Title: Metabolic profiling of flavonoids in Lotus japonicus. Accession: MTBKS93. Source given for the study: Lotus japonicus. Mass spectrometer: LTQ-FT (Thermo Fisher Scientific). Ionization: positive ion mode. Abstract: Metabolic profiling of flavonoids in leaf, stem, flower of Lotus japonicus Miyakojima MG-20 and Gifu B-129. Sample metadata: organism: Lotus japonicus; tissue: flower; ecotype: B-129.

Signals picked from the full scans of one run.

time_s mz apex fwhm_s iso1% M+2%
1174 868.393 4.2e4 7 48 -
1174 804.787 3.8e4 7 - -
1174 934.846 3.4e4 11 75 -
1174 541.185 3.0e4 12 - -
1175 541.192 1.2e5 28 - -
1175 676.238 1.1e5 26 - -
1175 298.070 1.0e5 13 - -
1175 798.308 1.0e5 27 - -
1175 545.678 5.4e4 9 - -
1175 536.237 5.3e4 19 - -
1175 939.345 4.3e4 9 74 -
1175 811.788 4.0e4 15 - -
1175 538.255 3.4e4 9 - -
1175 669.254 3.1e4 14 - -
1175 661.257 2.7e4 11 - -
1175 270.600 2.6e4 8 - -
1176 268.125 3.9e4 10 - -
1177 269.098 2.9e4 16 - -
1177 682.733 2.6e4 7 - -
1178 926.860 3.1e4 25 - -
1179 547.185 3.2e4 15 - -
1181 681.277 1.1e5 14 31 -
1181 1037.942 6.7e4 14 71 -
1182 262.118 5.8e4 19 - -
1182 1045.954 3.7e4 17 - -
1182 843.333 2.9e4 9 - -
1183 439.195 5.5e4 14 - -
1183 319.152 4.7e4 17 - -
1183 1166.998 4.1e4 14 78 -
1183 422.161 3.4e4 8 - -
1184 332.172 4.2e4 15 - -
1184 444.150 3.2e4 13 - -
1185 1037.441 8.9e4 15 54 -
1185 320.147 3.8e4 19 - -
1186 522.229 9.0e4 16 - -
1186 1046.457 3.5e4 14 - -
1186 422.161 3.1e4 7 - -
1186 268.125 3.0e4 14 - -
1187 357.167 7.6e4 14 - -
1187 1167.500 5.5e4 14 - -
1187 927.360 2.9e4 20 - -
1187 519.257 2.6e4 15 - -
1188 519.189 2.4e4 17 - -
1189 519.246 3.7e4 7 - -
1189 520.203 3.1e4 19 - -
1189 538.686 2.4e4 19 - -
1190 519.243 5.7e4 16 - -
1190 551.184 3.6e4 5 - -
1190 1056.414 3.3e4 21 - -
1190 661.257 3.0e4 10 - -
1190 550.167 2.5e4 14 - -
1190 259.605 2.5e4 12 - -
1191 938.843 4.7e4 9 66 -
1191 671.260 3.2e4 13 - -
1191 277.145 2.4e4 12 - -
1191 679.763 2.3e4 12 - -
1191 553.180 2.3e4 6 - -
1191 268.125 3.7e4 9 - -
1191 667.732 3.0e4 15 75 -
1192 682.233 5.0e4 15 48 -
1192 660.755 4.9e4 11 - -
1192 425.194 3.1e4 14 - -
1192 660.263 2.6e4 9 - -
1193 805.290 1.0e5 26 61 -
1193 670.759 6.5e4 10 - -
1193 530.207 3.5e4 27 - -
1193 269.099 3.2e4 4 - -
1193 542.195 2.3e4 15 - -
1194 298.070 1.3e5 13 - -
1194 809.288 1.2e5 26 86 -
1194 270.602 8.8e4 26 17 -
1194 557.178 8.3e4 27 - -
1194 420.625 7.2e4 13 - -
1194 809.319 5.2e4 7 64 -
1194 269.098 3.6e4 13 - -
1194 798.809 3.5e4 17 - -
1194 421.623 3.3e4 13 - -
1194 270.600 2.4e4 17 - -
1194 935.346 2.3e4 6 - -
1195 552.176 1.2e5 14 57 -
1195 270.604 6.7e4 15 23 -
1195 563.186 6.7e4 15 - -
1195 675.232 6.2e4 8 - -
1195 804.786 3.3e4 8 - -
1195 659.761 2.4e4 6 - -
1196 417.189 5.1e4 19 - -
1196 545.678 5.1e4 14 - -
1196 531.201 2.6e4 11 - -
1197 868.393 4.8e4 16 51 -
1197 416.628 4.7e4 15 - -
1197 545.184 2.5e4 11 - -
1198 266.234 1.6e5 5 16 -
1199 408.641 1.2e5 11 35 -
1199 814.993 3.3e4 13 - -
1199 572.134 3.0e4 9 - -
1200 252.218 6.2e4 7 - -
1200 279.087 5.1e4 7 21 -
1200 355.152 4.6e4 9 - -
1201 603.174 2.4e4 8 - -
1201 368.033 2.9e4 12 - -
1202 816.989 3.2e4 22 - -
1206 272.192 4.5e4 16 - -
1208 1125.692 3.3e4 71 25 -
1209 267.237 2.3e4 4 - -
1213 272.192 4.7e4 11 7 -
1213 295.268 4.3e4 11 - -
1215 446.165 2.6e4 10 - -
1215 441.210 2.5e4 9 - -
1215 295.268 5.0e4 8 - -
1217 469.356 6.1e4 83 30 -
1219 252.218 6.2e4 19 15 -
1220 460.196 5.5e4 9 21 -
1222 250.210 4.2e4 23 - -
1224 267.237 2.4e4 11 - -
1225 277.140 4.6e4 11 - -
1227 260.114 1.4e5 21 - -
1227 250.210 3.9e4 7 - -
1228 411.199 2.3e4 10 18 -
1229 416.154 3.1e4 11 - -
1230 295.268 4.7e4 14 - -
1234 355.101 3.2e4 11 - -
1236 252.218 6.4e4 6 - -
1238 250.210 4.5e4 12 - -
1240 267.237 2.3e4 11 - -
1241 272.192 5.5e4 28 - -
1241 317.122 2.6e4 11 - -
1243 284.112 2.7e4 14 - -
1243 381.037 2.3e4 164 - -
1244 282.096 2.9e4 5 - -
1245 252.218 6.4e4 13 - -
1245 267.237 2.5e4 17 - -
1253 540.615 2.6e4 43 - -
1257 277.140 2.5e4 21 - -
1258 446.165 4.7e4 10 18 -
1258 441.210 2.6e4 10 19 -
1259 271.185 2.5e4 21 - -
1260 295.268 4.6e4 7 10 -
1261 260.114 7.8e4 12 - -
1263 282.096 3.7e4 42 - -
1264 417.152 2.8e4 8 - -
1266 252.218 4.9e4 4 - -
1268 267.237 2.5e4 14 - -
1269 250.210 4.3e4 20 - -
1269 505.363 4.2e4 69 - -
1271 260.114 7.0e4 5 - -
1273 252.218 6.0e4 15 - -
1276 284.208 3.6e4 6 - -
1278 444.149 5.5e4 10 16 -
1278 439.194 5.2e4 9 16 -
1278 261.132 4.8e4 5 - -
1280 261.132 8.3e4 6 14 -
1280 256.176 3.4e4 4 - -
1281 260.114 6.9e4 7 - -
1283 426.087 2.6e4 8 19 -
1284 256.176 7.9e4 4 - -
1288 250.129 5.6e4 15 9 -
1288 250.210 3.7e4 9 - -
1288 262.135 3.2e4 8 14 -
1288 272.111 2.5e4 15 - -
1289 256.176 1.5e5 6 13 -
1289 285.211 4.5e4 4 - -
1289 332.135 2.8e4 10 - -
1290 277.106 3.1e4 31 - -
1292 256.176 1.6e5 11 12 -
1292 277.107 2.8e4 7 - -
1298 474.120 2.4e4 8 - -
1306 260.114 5.4e4 8 - -
1306 272.192 4.6e4 12 - -
1306 252.218 4.6e4 21 - -
1310 256.108 2.8e4 8 - -
1311 260.114 5.4e4 6 - -
1311 282.096 4.7e4 19 - -
1311 816.989 3.3e4 10 32 48
1312 811.422 5.8e4 166 - -
1312 250.210 4.2e4 28 - -
1312 259.116 2.9e4 9 - -
1312 374.171 2.8e4 8 - -
1312 492.235 2.5e4 7 43 -
1313 814.992 3.0e4 11 32 -
1314 379.040 6.5e4 166 - -
1314 252.218 4.9e4 4 - -
1317 260.114 5.3e4 5 - -
1319 250.210 4.1e4 5 - -
1319 267.237 2.8e4 50 - -
1321 272.192 5.0e4 13 - -
1323 453.271 3.0e4 8 25 -
1325 295.268 3.9e4 13 - -
1331 586.125 4.0e4 9 25 -
1333 360.239 5.6e4 13 22 -
1334 328.249 5.1e4 12 19 -
1334 272.192 5.4e4 10 9 -
1339 267.237 2.4e4 21 - -
1344 252.218 6.0e4 31 - -
1344 386.152 3.6e4 15 - -
1345 380.193 1.6e5 9 14 -
1345 747.308 1.6e5 8 34 9
1345 363.166 9.6e4 9 18 -
1348 267.237 2.6e4 7 - -
1350 469.356 4.3e4 48 - -
1351 1123.685 1.2e5 163 68 -
1351 279.156 1.1e5 4 - -
1351 814.993 3.9e4 8 40 108
1351 376.034 2.4e4 82 19 -
1353 810.419 1.6e5 163 87 -
1353 262.130 9.7e4 3 - -
1353 380.034 1.3e5 171 - -
1353 411.665 1.2e5 7 34 -
1353 285.115 6.4e4 3 - -
1353 281.103 4.7e4 5 27 -
1353 607.207 3.2e4 8 - -
1353 545.219 3.1e4 14 42 -
1353 391.286 2.7e4 173 - -
1353 453.272 2.4e4 7 - -
1354 282.096 2.7e4 4 - -
1354 378.031 2.5e4 5 - -
1354 411.076 2.4e4 6 - -
1355 542.215 3.4e4 7 49 -
1355 837.291 3.2e4 26 - -
1355 480.986 2.6e4 160 - -
1355 424.150 2.5e4 8 - -
1355 757.225 2.4e4 5 - -
1356 303.157 1.0e5 4 - -
1356 543.230 7.3e4 26 - -
1356 545.224 6.4e4 7 20 -
1356 263.133 6.3e4 4 - -
1356 808.337 3.6e4 25 - -
1356 1064.479 3.5e4 21 114 -
1356 534.238 2.7e4 11 - -
1356 675.799 2.6e4 14 - -
1356 899.213 2.5e4 5 - -
1357 815.336 1.4e5 24 75 -
1357 555.711 1.4e5 25 102 -
1357 811.338 1.2e5 24 69 -
1357 567.218 9.1e4 29 21 -
1357 307.188 8.8e4 5 - -
1357 828.344 6.3e4 25 - -
1357 250.211 5.3e4 24 - -
1357 272.618 4.5e4 8 26 -
1357 815.868 3.8e4 5 - -
1357 613.225 2.5e4 11 - -
1358 687.273 1.1e5 24 42 -
1358 810.835 4.2e4 21 - -
1358 521.237 2.7e4 7 44 -
1358 947.400 2.5e4 8 137 -
1358 336.398 2.4e4 7 - -
1359 414.140 7.4e4 9 - -
1359 409.184 3.6e4 8 - -
1359 555.217 3.5e4 10 - -
1360 424.176 8.0e4 7 - -
1360 680.271 5.0e4 23 - -
1360 945.899 3.8e4 9 88 -
1360 595.150 3.5e4 12 - -
1361 541.284 1.2e5 21 - -
1361 682.279 3.2e4 13 - -
1361 549.216 2.5e4 24 - -
1362 521.238 4.7e4 12 - -
1363 263.133 1.4e5 10 - -
1363 260.114 7.2e4 27 - -
1364 284.109 1.0e5 21 - -
1364 829.347 2.5e4 25 - -
1365 325.115 8.0e4 16 - -
1365 334.188 4.1e4 12 - -
1367 524.240 1.3e5 12 - -
1367 524.278 4.0e4 8 - -
1367 547.242 3.5e4 23 - -
1367 521.090 2.7e4 13 - -
1369 263.133 1.3e5 12 - -
1369 681.779 7.2e4 25 - -
1369 304.160 3.6e4 15 - -
1369 818.337 2.8e4 9 - -
1369 684.755 2.8e4 10 - -
1370 325.139 9.7e4 21 13 -
1370 300.086 9.6e4 16 - -
1370 941.901 3.1e4 22 60 -
1371 672.771 5.9e4 13 33 -
1371 935.421 4.2e4 9 - -
1371 523.278 4.0e4 17 - -
1371 534.238 3.9e4 10 - -
1371 336.397 2.8e4 8 - -
1371 523.288 2.6e4 14 - -
1371 266.234 9.9e4 7 - -
1371 307.083 9.8e4 10 17 -
1371 568.207 7.0e4 10 32 -
1371 664.801 5.2e4 23 70 -
1372 681.278 1.5e5 25 - -
1372 272.619 4.8e4 23 - -
1372 561.210 4.3e4 24 - -
1372 815.367 3.7e4 22 - -
1372 336.396 3.7e4 25 - -
1372 947.400 2.5e4 5 - -
1372 795.365 2.4e4 15 - -
1372 271.114 2.3e4 11 - -
1373 673.272 3.3e4 8 59 -
1373 252.218 3.2e4 6 - -
1373 675.797 2.6e4 5 - -
1374 272.620 4.4e4 15 - -
1374 464.179 3.5e4 5 - -
1374 702.334 2.3e4 7 - -
1375 441.210 9.4e4 10 - -
1375 707.290 8.2e4 8 27 -
1375 753.816 5.3e4 8 81 -
1375 623.254 4.3e4 9 61 -
1375 635.238 2.6e4 7 - -
1376 446.166 7.9e4 10 - -
1376 376.034 2.8e4 46 - -
1377 423.648 5.6e4 14 33 -
1377 576.166 5.1e4 29 - -
1377 250.210 5.0e4 15 - -
1377 419.651 4.8e4 13 45 -
1377 424.647 4.7e4 11 - -
1377 284.208 4.4e4 8 - -
1377 607.206 3.4e4 11 - -
1377 282.096 2.4e4 13 - -
1377 378.031 2.3e4 45 - -
1378 411.665 1.3e5 10 33 -
1378 610.287 1.2e5 372 19 -
1378 252.218 5.3e4 5 - -
1378 391.286 2.8e4 98 - -
1378 256.177 2.4e4 7 - -
1379 1124.689 8.2e4 67 - -
1379 261.132 5.9e4 10 - -
1379 816.990 3.6e4 10 42 62
1380 814.994 3.2e4 11 30 -
1381 281.103 4.5e4 7 - -
1381 411.076 3.6e4 12 - -
1382 298.098 2.7e4 7 - -
1382 1123.686 1.2e5 70 - -
1382 1125.693 3.0e4 63 - -
1384 469.356 5.8e4 58 - -
1384 272.192 5.3e4 11 - -
1387 361.148 3.6e4 8 - -
1388 346.133 3.2e4 7 - -
1388 339.166 3.2e4 8 - -
1388 356.193 2.8e4 9 - -
1390 789.212 4.4e4 8 37 -
1392 372.130 7.4e4 10 16 -
1393 261.132 5.8e4 40 - -
1394 252.218 5.6e4 8 16 -
1395 329.136 4.1e4 5 - -
1395 409.245 3.5e4 9 19 -
1396 250.210 4.6e4 13 - -
1397 312.109 5.6e4 11 16 -
1399 334.091 6.2e4 10 18 -
1399 262.130 4.4e4 15 - -
1402 252.218 5.8e4 14 - -
1404 416.154 1.2e5 9 17 -
1405 411.199 8.6e4 9 16 -
1406 272.192 5.8e4 27 - -
1407 780.330 3.3e4 7 33 -
1408 260.114 2.8e4 19 - -
1410 365.182 1.5e5 9 14 -
1410 751.340 1.1e5 8 35 7
1410 729.358 2.5e4 7 29 -
1411 382.209 1.5e5 10 17 -
1411 381.037 2.6e4 79 - -
1413 324.157 4.6e4 4 - -
1413 773.421 2.3e4 8 40 -
1415 431.227 5.3e4 8 19 -
1415 307.170 2.8e4 10 - -
1415 324.157 5.3e4 6 16 -
1415 250.210 4.4e4 19 - -
1416 272.192 6.1e4 5 - -
1416 260.114 2.7e4 6 - -
1418 295.268 4.0e4 8 - -
1420 312.109 4.0e4 9 17 -
1420 334.091 3.7e4 7 - -
1422 380.034 1.4e5 80 - -
1423 295.268 4.2e4 14 - -
1423 260.114 2.7e4 30 - -
1424 252.218 5.7e4 10 - -
1425 414.141 3.1e4 8 28 -
1426 427.159 3.0e4 9 20 -
1427 262.129 2.6e4 12 - -
1428 441.210 7.3e4 9 16 -
1428 446.165 6.3e4 11 19 -
1428 252.218 5.2e4 7 - -
1430 261.132 4.9e4 11 - -
1430 595.147 6.2e4 14 33 -
1431 505.363 3.8e4 63 31 -
1432 899.208 5.9e4 11 46 14
1433 305.158 8.4e4 4 - -
1433 250.210 3.9e4 9 - -
1433 300.203 3.9e4 4 - -
1435 527.139 2.6e4 8 - -
1435 522.184 2.3e4 8 - -
1436 295.268 4.0e4 9 - -
1437 283.176 7.7e4 3 - -
1439 773.217 8.3e4 7 37 8
1439 301.206 4.5e4 5 - -
1443 328.230 2.7e4 12 - -
1443 267.237 2.5e4 7 - -
1445 540.615 2.3e4 86 - -
1445 410.092 4.2e4 9 - -
1447 250.210 3.6e4 15 - -
1448 321.132 5.6e4 20 15 -
1453 284.208 3.0e4 5 - -
1454 250.210 3.8e4 4 - -
1456 252.218 5.3e4 25 14 -
1459 795.199 6.4e4 7 35 -
1460 260.114 2.5e4 26 - -
